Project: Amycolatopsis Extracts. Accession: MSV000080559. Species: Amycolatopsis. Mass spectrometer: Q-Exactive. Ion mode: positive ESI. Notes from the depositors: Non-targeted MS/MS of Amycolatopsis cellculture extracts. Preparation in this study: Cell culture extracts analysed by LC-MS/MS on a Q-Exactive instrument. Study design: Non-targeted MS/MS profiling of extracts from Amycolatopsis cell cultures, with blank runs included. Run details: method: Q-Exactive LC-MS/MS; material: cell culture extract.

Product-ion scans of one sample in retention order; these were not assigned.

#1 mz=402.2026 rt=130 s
Peak m/z | Abund
250.1337 | 12
267.1362 | 2
268.1441 | 13
402.2025 | 100

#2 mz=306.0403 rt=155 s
Peak m/z | Abund
229.0861 | 15
275.9934 | 18
288.1229 | 6
291.0169 | 97
306.0403 | 100

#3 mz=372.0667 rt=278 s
Peak m/z | Abund
98.9843 | 100
174.9924 | 39
251.0004 | 26
327.0080 | 10

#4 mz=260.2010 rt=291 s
Peak m/z | Abund
134.0713 | 32
242.1628 | 2
260.2008 | 100

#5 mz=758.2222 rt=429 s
Peak m/z | Abund
91.0574 | 34
149.0450 | 15
167.0555 | 39
221.0844 | 8
225.0432 | 20
239.0951 | 26
281.0503 | 11
283.0299 | 5
285.0095 | 11
299.0612 | 100
344.9765 | 15
355.0699 | 15
359.0288 | 41
415.0370 | 14
429.0889 | 13
503.1067 | 9

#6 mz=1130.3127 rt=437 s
Peak m/z | Abund
91.0574 | 98
149.0450 | 29
167.0554 | 61
221.0842 | 28
225.0431 | 64
239.0951 | 87
240.0954 | 22
285.0090 | 34
299.0611 | 100
300.0613 | 31
301.0581 | 22
355.0701 | 65
356.0706 | 29
357.0687 | 23
359.0287 | 59
360.0293 | 31
361.0275 | 25
429.0894 | 27

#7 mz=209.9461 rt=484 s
Peak m/z | Abund
87.0444 | 17
92.0858 | 9
113.9639 | 11
151.0391 | 38
186.9654 | 50
192.1020 | 100
